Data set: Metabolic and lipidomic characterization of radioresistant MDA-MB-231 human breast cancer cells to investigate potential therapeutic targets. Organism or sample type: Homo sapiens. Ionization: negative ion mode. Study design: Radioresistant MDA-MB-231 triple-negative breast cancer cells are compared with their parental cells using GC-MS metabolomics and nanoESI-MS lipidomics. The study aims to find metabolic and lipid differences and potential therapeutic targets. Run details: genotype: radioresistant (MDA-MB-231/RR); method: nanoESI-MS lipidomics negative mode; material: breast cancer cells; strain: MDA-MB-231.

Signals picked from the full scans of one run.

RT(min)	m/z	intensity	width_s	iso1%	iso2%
0.48	747.3	6.0e3	1	-	-
0.48	809.1	4.2e3	7	-	-
0.48	774.5	4.0e3	5	-	-
0.48	608.9	6.6e3	3	-	-
0.48	863.6	4.7e3	6	-	-
0.48	596.8	4.1e3	7	-	-
0.48	806.5	4.0e3	9	-	-
0.48	844.4	4.0e3	4	-	-
0.48	569.2	3.3e3	10	-	-
0.49	567.0	6.3e3	7	-	-
0.49	612.2	6.1e3	11	-	-
0.49	746.7	3.5e3	1	-	-
0.49	642.0	2.9e3	16	-	-
0.49	595.2	6.0e3	10	-	-
0.49	568.4	4.8e3	3	-	-
0.49	833.7	3.7e3	10	-	-
0.49	592.4	3.7e3	1	-	-
0.49	595.7	3.6e3	2	-	-
0.49	789.9	3.3e3	1	-	-
0.49	605.0	2.8e3	11	-	-
0.49	534.5	5.8e3	3	-	-
0.49	556.7	5.0e3	3	-	-
0.49	609.6	4.8e3	9	-	-
0.49	641.2	3.3e3	4	-	-
0.49	615.8	6.1e3	4	-	-
0.49	617.0	4.1e3	6	-	-
0.49	568.6	3.6e3	1	-	-
0.49	863.3	3.1e3	2	-	-
0.50	749.6	3.6e3	4	-	-
0.50	1061.3	3.5e3	15	-	-
0.50	811.4	2.9e3	13	-	-
0.50	888.7	2.9e3	1	79	-
0.50	766.6	4.7e3	5	-	-
0.50	818.8	4.0e3	2	-	-
0.50	1040.4	3.6e3	10	-	-
0.50	569.3	3.1e3	4	58	-
0.50	635.0	2.7e3	8	-	-
0.50	818.3	6.3e3	3	-	-
0.50	808.9	5.0e3	12	-	-
0.50	587.7	4.7e3	3	-	-
0.50	614.3	4.2e3	1	-	-
0.50	775.5	3.7e3	8	-	-
0.50	1060.9	2.8e3	8	-	-
0.50	805.5	4.4e3	5	-	-
0.50	766.7	4.1e3	1	-	-
0.50	551.3	3.7e3	7	-	-
0.50	556.3	3.5e3	5	-	-
0.50	764.4	3.4e3	3	-	-
0.50	888.6	3.4e3	8	-	-
0.50	552.4	3.1e3	2	-	-
0.50	758.3	4.1e3	6	-	-
0.50	589.1	3.8e3	3	-	-
0.50	626.2	3.6e3	10	-	-
0.50	744.6	2.8e3	5	-	-
0.51	611.0	6.7e3	4	-	-
0.51	641.7	3.4e3	7	66	-
0.51	1029.8	2.9e3	7	-	-
0.51	533.0	2.8e3	7	-	-
0.51	582.3	6.8e3	2	-	-
0.51	887.6	6.3e3	6	-	-
0.51	565.8	6.2e3	1	-	-
0.51	618.0	3.8e3	7	-	-
0.51	806.5	3.4e3	1	-	-
0.51	791.6	3.1e3	3	-	-
0.51	509.1	4.8e3	10	-	-
0.51	1088.7	3.2e3	6	-	-
0.51	623.2	3.0e3	2	-	-
0.51	539.0	6.1e3	5	-	-
0.51	588.2	5.0e3	11	-	-
0.51	579.0	4.2e3	10	-	-
0.51	719.6	4.1e3	3	-	-
0.51	775.6	3.9e3	4	66	-
0.51	833.7	3.7e3	11	-	-
0.51	838.5	3.0e3	3	-	-
0.51	768.5	3.0e3	4	-	-
0.51	1087.2	3.0e3	2	86	-
0.51	1042.5	2.9e3	9	74	-
0.51	635.0	2.8e3	7	-	-
0.52	818.4	6.1e3	9	-	-
0.52	607.9	5.7e3	5	-	-
0.52	596.4	5.3e3	2	-	-
0.52	580.2	4.8e3	5	-	-
0.52	576.0	4.4e3	8	-	-
0.52	1063.4	3.9e3	10	83	-
0.52	540.5	3.2e3	1	-	-
0.52	511.1	4.2e3	6	-	-
0.52	630.2	3.6e3	7	-	-
0.52	721.8	3.4e3	1	-	-
0.52	810.0	3.1e3	1	-	-
0.52	1063.9	3.1e3	6	-	-
0.52	816.6	3.0e3	3	-	-
0.52	748.6	6.4e3	9	-	-
0.52	606.4	5.3e3	5	-	-
0.52	577.1	3.8e3	11	-	-
0.52	624.1	3.0e3	8	-	-
0.52	886.6	6.9e3	2	-	-
0.52	864.6	3.0e3	5	-	-
0.52	1038.6	2.9e3	5	-	-
0.52	804.7	2.8e3	4	-	-
0.52	534.4	4.7e3	8	-	-
